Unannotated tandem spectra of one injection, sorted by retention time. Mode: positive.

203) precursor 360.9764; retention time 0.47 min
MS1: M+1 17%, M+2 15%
59.9914 = 677; 72.0808 = 361; 88.0220 = 2766; 90.0160 = 184; 116.0537 = 10000; 118.0468 = 663; 129.0160 = 155; 211.9641 = 130; 213.9594 = 833; 239.9645 = 102; 241.9648 = 587; 360.9753 = 767

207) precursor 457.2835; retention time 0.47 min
57.0675 = 118; 116.0492 = 118; 172.1114 = 177; 200.1925 = 118; 283.2596 = 118; 284.2751 = 118; 289.0835 = 118; 289.1050 = 177; 345.1679 = 1595; 361.1835 = 118; 399.9750 = 177; 399.9947 = 118; 401.2238 = 10000; 401.2801 = 166

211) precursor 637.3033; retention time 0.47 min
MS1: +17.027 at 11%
393.0914 = 126; 525.1682 = 798; 540.5497 = 195; 581.2414 = 10000

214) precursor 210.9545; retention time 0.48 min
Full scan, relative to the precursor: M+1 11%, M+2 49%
43.0175 = 10000; 55.0506 = 5000; 57.0335 = 5000; 59.9903 = 10000; 67.0546 = 10000; 69.0695 = 5000; 71.0537 = 10000; 88.0154 = 10000; 88.0286 = 10000; 91.0509 = 5000; 92.0485 = 5000; 93.0313 = 10000; 93.0652 = 5000; 98.9856 = 10000; 105.0339 = 5000; 106.9028 = 5000; 114.0326 = 5000; 119.0474 = 5000; 121.0227 = 5000; 134.0000 = 10000; 148.0260 = 5000; 155.0872 = 5000; 169.0922 = 10000; 196.1157 = 10000

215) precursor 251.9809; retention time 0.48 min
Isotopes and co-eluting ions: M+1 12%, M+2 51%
59.9914 = 1130; 62.9271 = 261; 70.0657 = 171; 72.0796 = 728; 86.0086 = 125; 88.0220 = 5581; 106.8985 = 198; 114.0371 = 861; 116.0537 = 10000; 117.9720 = 405; 119.9876 = 125; 121.9148 = 212; 122.9316 = 428; 134.0033 = 1810; 139.8784 = 217; 145.9815 = 125; 148.0243 = 5254; 148.9335 = 260; 149.9505 = 571; 162.0033 = 934; 176.9604 = 172; 177.9750 = 4026; 181.9071 = 255; 182.9205 = 269; 205.9798 = 242; 209.9476 = 811; 210.9526 = 3640; 237.9574 = 417; 238.9664 = 571

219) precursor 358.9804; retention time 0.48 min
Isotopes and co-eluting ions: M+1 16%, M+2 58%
59.9903 = 599; 72.0808 = 289; 88.0194 = 2334; 116.0522 = 10000; 211.9620 = 1009; 239.9689 = 427

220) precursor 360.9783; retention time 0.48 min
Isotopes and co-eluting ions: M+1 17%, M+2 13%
59.9903 = 848; 72.0796 = 389; 88.0207 = 2556; 90.0173 = 197; 116.0537 = 10000; 117.0520 = 188; 118.0499 = 605; 211.9620 = 173; 213.9573 = 909; 241.9692 = 467; 360.9832 = 668

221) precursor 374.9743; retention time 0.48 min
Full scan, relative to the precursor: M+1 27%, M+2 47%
44.0112 = 455; 44.0158 = 228; 59.9903 = 2075; 72.0438 = 2747; 88.0220 = 6401; 90.0200 = 455; 100.0777 = 2605; 116.0552 = 10000; 133.9951 = 228; 148.0226 = 682; 149.9384 = 228; 162.0069 = 228; 210.9464 = 682; 211.9559 = 228; 226.9671 = 228; 227.9590 = 910; 231.9587 = 228; 238.9512 = 228; 255.9631 = 455; 263.0529 = 455; 283.0278 = 228; 297.9549 = 228; 297.9767 = 682; 319.1149 = 228; 319.1425 = 228; 327.0077 = 2952; 358.9863 = 228; 360.9993 = 228

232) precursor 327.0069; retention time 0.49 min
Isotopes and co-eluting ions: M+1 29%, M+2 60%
41.0425 = 542; 57.0685 = 542; 59.9903 = 2394; 67.0512 = 271; 69.0683 = 271; 74.0579 = 271; 77.0355 = 542; 80.9759 = 1355; 83.0834 = 271; 88.0220 = 6528; 89.0587 = 271; 95.0453 = 271; 95.0823 = 271; 97.1003 = 271; 98.9842 = 10000; 105.0296 = 542; 116.0522 = 9775; 135.1117 = 271; 142.0825 = 271; 152.0623 = 542; 153.0690 = 542; 153.0760 = 542; 174.9845 = 271; 174.9993 = 271; 210.9546 = 1355; 215.0275 = 542; 221.0990 = 271; 233.0257 = 271; 233.0450 = 271; 238.9621 = 271; 251.0365 = 542; 251.0454 = 542; 255.1566 = 271; 271.1573 = 271; 284.2869 = 271; 297.9646 = 542

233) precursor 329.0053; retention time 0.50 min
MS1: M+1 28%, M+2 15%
55.0579 = 372; 59.9903 = 1860; 61.9864 = 744; 80.9734 = 744; 88.0194 = 6538; 90.0147 = 744; 98.9842 = 10000; 105.0368 = 372; 111.0097 = 744; 116.0507 = 9956; 118.0438 = 744; 121.1016 = 372; 129.0208 = 744; 131.0510 = 372; 138.9957 = 372; 178.9794 = 372; 183.1201 = 372; 187.1122 = 372; 191.0967 = 372; 209.0953 = 1116; 209.1156 = 744; 210.9648 = 372; 211.1547 = 372; 212.9534 = 1488; 238.9621 = 372; 255.1095 = 372; 269.1226 = 372; 311.3012 = 372; 329.0004 = 372

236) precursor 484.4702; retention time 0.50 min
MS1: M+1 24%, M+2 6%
83.0873 = 227; 93.0692 = 227; 95.0837 = 227; 105.0310 = 227; 105.0670 = 453; 200.2045 = 1786; 228.2285 = 3560; 243.1094 = 227; 246.2482 = 453; 255.2262 = 679; 255.2442 = 453; 256.2622 = 679; 256.2757 = 679; 283.2667 = 3604; 311.2690 = 227; 311.2963 = 906; 382.2953 = 227; 398.2513 = 4648; 399.2390 = 227; 484.4727 = 10000

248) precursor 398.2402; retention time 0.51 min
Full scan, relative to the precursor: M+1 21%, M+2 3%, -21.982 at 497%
376.2610 = 92; 398.2429 = 10000

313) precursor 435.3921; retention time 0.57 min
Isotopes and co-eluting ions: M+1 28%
56.0498 = 125; 69.0695 = 125; 95.0879 = 156; 109.1051 = 525; 111.1119 = 125; 136.1100 = 125; 137.0971 = 261; 154.1228 = 10000; 169.0210 = 237; 171.1505 = 7803; 417.3797 = 190; 418.3649 = 224

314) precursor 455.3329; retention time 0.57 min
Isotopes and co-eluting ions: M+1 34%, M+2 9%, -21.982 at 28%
45.0351 = 60; 89.0614 = 173; 133.0859 = 60; 154.1263 = 60; 171.1469 = 80; 177.1063 = 80; 212.2343 = 60; 437.4030 = 80; 455.3341 = 10000

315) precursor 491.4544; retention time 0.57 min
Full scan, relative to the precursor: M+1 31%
45.0341 = 248; 56.0488 = 124; 57.0686 = 248; 67.0524 = 248; 68.0479 = 124; 70.0622 = 124; 81.0645 = 124; 82.0734 = 124; 83.0835 = 124; 89.0534 = 124; 89.0614 = 248; 93.0639 = 124; 97.1017 = 248; 109.0934 = 248; 109.1022 = 372; 111.1119 = 124; 119.0813 = 124; 133.0794 = 124; 137.0921 = 248; 154.1193 = 8198; 171.1487 = 10000; 172.1539 = 124; 194.1196 = 248; 210.0902 = 496; 210.1065 = 372; 210.1147 = 124; 210.1860 = 2281; 227.2023 = 372; 455.3521 = 836; 456.3362 = 248; 456.4052 = 248; 456.4292 = 124; 457.3904 = 248; 473.2096 = 124; 474.4055 = 617; 491.4541 = 493

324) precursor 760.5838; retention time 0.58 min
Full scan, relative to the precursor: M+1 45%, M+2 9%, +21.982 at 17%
184.0742 = 9795; 760.5826 = 10000

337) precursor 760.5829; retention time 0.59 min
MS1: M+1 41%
184.0761 = 10000; 760.5864 = 7988

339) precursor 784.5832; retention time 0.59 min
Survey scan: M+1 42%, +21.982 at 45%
184.0742 = 5181; 782.5773 = 110; 784.5834 = 10000

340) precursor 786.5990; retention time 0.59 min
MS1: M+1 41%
184.0723 = 7773; 786.6039 = 10000

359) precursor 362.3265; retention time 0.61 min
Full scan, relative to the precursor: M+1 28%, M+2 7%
43.0516 = 247; 44.0457 = 124; 45.0341 = 124; 57.0717 = 124; 59.9914 = 124; 67.0523 = 124; 70.0657 = 495; 70.0739 = 124; 85.0988 = 124; 86.0947 = 247; 87.0452 = 124; 88.0194 = 124; 88.0721 = 247; 88.0813 = 124; 89.0534 = 124; 102.0910 = 371; 102.0967 = 247; 114.0911 = 124; 116.0492 = 247; 132.1004 = 495; 146.1157 = 371; 194.1313 = 124; 212.2301 = 247; 238.2610 = 371; 256.2622 = 4297; 264.2462 = 124; 264.2782 = 247; 270.2464 = 124; 270.2672 = 247; 274.2902 = 124; 282.2648 = 124; 299.3658 = 124; 300.2929 = 7266; 318.2871 = 247; 344.3147 = 371; 362.3301 = 10000

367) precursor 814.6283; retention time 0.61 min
86.0973 = 82; 184.0703 = 5439; 185.0783 = 163; 186.0814 = 122; 673.4865 = 82; 755.4753 = 163; 755.4907 = 122; 755.5448 = 82; 794.5254 = 82; 794.5848 = 388; 794.6205 = 162; 814.6260 = 10000

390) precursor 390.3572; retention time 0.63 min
67.0500 = 416; 69.0648 = 416; 70.0633 = 416; 81.0669 = 833; 83.0796 = 416; 87.0438 = 416; 88.0734 = 416; 149.0141 = 416; 155.1466 = 833; 228.2199 = 416; 256.2576 = 416; 266.2831 = 833; 274.2762 = 416; 284.2845 = 1249; 284.2987 = 1249; 292.2915 = 1665; 292.3203 = 416; 298.2945 = 1249; 298.3139 = 416; 312.3210 = 833; 312.3359 = 833; 316.2771 = 833; 328.3074 = 2072; 328.3227 = 2072; 328.3329 = 3162; 372.3297 = 416; 374.3471 = 416; 390.3601 = 10000

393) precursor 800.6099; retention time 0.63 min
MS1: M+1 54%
184.0664 = 6035; 185.0725 = 240; 186.0621 = 240; 385.2545 = 481; 385.2766 = 240; 385.2959 = 240; 607.4922 = 240; 740.4371 = 240; 741.4508 = 721; 741.4699 = 962; 741.5043 = 481; 748.5388 = 481; 748.5926 = 962; 748.6387 = 240; 798.1258 = 240; 800.6208 = 10000

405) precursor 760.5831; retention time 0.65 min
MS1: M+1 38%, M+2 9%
184.0740 = 6782; 760.5820 = 10000

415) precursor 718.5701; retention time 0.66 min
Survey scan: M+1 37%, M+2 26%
86.0947 = 128; 184.0704 = 10000; 185.0746 = 128; 482.3752 = 128; 577.5077 = 1131; 685.5383 = 128; 703.5623 = 752; 718.5656 = 6313

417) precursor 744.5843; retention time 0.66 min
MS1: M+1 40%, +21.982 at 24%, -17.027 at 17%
184.0723 = 10000; 185.0708 = 161; 603.5508 = 2678; 666.4707 = 241; 685.4059 = 161; 685.4169 = 161; 685.4647 = 161; 725.5133 = 161; 725.5701 = 320

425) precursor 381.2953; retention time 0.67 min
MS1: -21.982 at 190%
85.0976 = 5000; 89.0547 = 10000; 114.0342 = 5000; 160.0473 = 5000

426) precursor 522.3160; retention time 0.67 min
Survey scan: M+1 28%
86.0921 = 331; 184.0475 = 323; 184.0704 = 10000

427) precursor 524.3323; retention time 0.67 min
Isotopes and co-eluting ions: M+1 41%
86.0908 = 956; 124.9985 = 478; 184.0780 = 10000; 524.3348 = 956

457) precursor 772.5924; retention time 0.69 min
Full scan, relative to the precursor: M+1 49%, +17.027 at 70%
86.0921 = 242; 184.0742 = 8271; 185.0842 = 242; 603.5440 = 242; 631.5626 = 484; 695.4750 = 484; 713.3693 = 242; 713.4181 = 242; 729.5121 = 242; 754.5453 = 968; 754.5762 = 484; 772.5972 = 10000

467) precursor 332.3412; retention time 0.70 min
43.0562 = 699; 57.0664 = 699; 67.0535 = 1398; 71.0833 = 1398; 72.0784 = 699; 81.0670 = 699; 85.0988 = 699; 86.1038 = 699; 90.0787 = 699; 95.0864 = 699; 96.0852 = 699; 96.0935 = 699; 98.1013 = 699; 102.0583 = 699; 102.1009 = 699; 106.0835 = 699; 109.1007 = 1398; 212.1380 = 699; 270.2372 = 699; 288.3148 = 699; 312.3286 = 699; 314.2711 = 699; 314.3210 = 699; 314.3359 = 1398; 314.3484 = 699; 316.3322 = 2096; 332.3377 = 10000

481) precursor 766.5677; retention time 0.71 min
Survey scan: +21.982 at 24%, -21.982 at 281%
60.0796 = 421; 184.0665 = 5352; 185.0649 = 421; 339.2852 = 1262; 341.3098 = 421; 526.3089 = 421; 623.4835 = 421; 625.5167 = 5801; 663.4265 = 421; 707.5259 = 421; 725.3918 = 421; 749.4545 = 421; 758.2202 = 421; 760.6017 = 9507; 766.5623 = 10000

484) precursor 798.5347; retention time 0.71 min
136.0542 = 314; 162.9526 = 314; 184.0703 = 2512; 186.0718 = 314; 615.4777 = 628; 739.4628 = 1869; 739.5392 = 314; 780.5696 = 314; 786.5959 = 7100; 786.6235 = 4612; 796.0394 = 314; 796.0870 = 314; 798.5352 = 10000

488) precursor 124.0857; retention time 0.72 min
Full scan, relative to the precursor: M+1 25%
42.0352 = 10000; 51.0224 = 1035; 66.0345 = 2069; 77.0356 = 1035; 78.0329 = 1035; 82.9927 = 1035; 83.0580 = 3103; 107.0614 = 2069

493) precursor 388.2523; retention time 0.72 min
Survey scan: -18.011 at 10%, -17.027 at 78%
45.0351 = 2576; 57.0294 = 315; 57.0686 = 315; 57.0750 = 315; 71.0834 = 315; 75.0420 = 315; 83.0810 = 630; 87.0401 = 315; 89.0575 = 10000; 95.0852 = 315; 101.0530 = 630; 111.0395 = 315; 115.0569 = 315; 129.0497 = 946; 129.0609 = 315; 131.0689 = 315; 133.0892 = 2305; 147.0636 = 315; 177.1103 = 946; 227.2555 = 315; 296.3300 = 630; 371.2358 = 315

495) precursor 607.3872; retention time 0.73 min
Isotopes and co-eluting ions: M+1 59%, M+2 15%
184.0725 = 533; 279.2725 = 533; 439.1715 = 533; 439.1980 = 1599; 439.2127 = 533; 495.2719 = 10000; 551.1978 = 533; 551.3364 = 9985; 607.3790 = 2651

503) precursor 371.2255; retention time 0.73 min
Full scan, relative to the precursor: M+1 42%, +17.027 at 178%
45.0323 = 3999; 73.0457 = 3999; 89.0575 = 10000; 95.0482 = 2000; 111.0454 = 2000; 133.0844 = 6001; 177.1103 = 2000; 266.9857 = 3999; 267.0087 = 6001

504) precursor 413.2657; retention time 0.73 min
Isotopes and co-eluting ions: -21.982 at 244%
67.0524 = 3332; 85.1028 = 3332; 91.0564 = 3332; 101.0333 = 3332; 121.0940 = 3332; 145.0985 = 3332; 157.0553 = 3332; 157.0712 = 6664; 212.2366 = 3332; 279.2091 = 3332; 310.2588 = 10000; 413.2620 = 6664

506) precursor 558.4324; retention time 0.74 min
177.1234 = 1478; 256.2559 = 2957; 256.2716 = 2957; 274.2627 = 1478; 417.2739 = 1478; 417.3054 = 1478; 558.4366 = 10000

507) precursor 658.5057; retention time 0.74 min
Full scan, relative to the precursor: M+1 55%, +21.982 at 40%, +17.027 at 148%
89.0588 = 5898; 133.0860 = 5649; 177.1084 = 2900; 219.1126 = 580; 221.1412 = 1160; 265.1588 = 2321; 309.1880 = 580; 309.2053 = 580; 315.2738 = 580; 327.1861 = 580; 327.2141 = 580; 371.2304 = 580; 415.2411 = 580; 457.8538 = 580; 459.2681 = 10000; 459.3163 = 2292; 497.3569 = 580; 497.4008 = 580; 641.4471 = 1160; 641.4933 = 580

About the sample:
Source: Homo sapiens
Acquired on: ABI Sciex 6600 TripleTOF
This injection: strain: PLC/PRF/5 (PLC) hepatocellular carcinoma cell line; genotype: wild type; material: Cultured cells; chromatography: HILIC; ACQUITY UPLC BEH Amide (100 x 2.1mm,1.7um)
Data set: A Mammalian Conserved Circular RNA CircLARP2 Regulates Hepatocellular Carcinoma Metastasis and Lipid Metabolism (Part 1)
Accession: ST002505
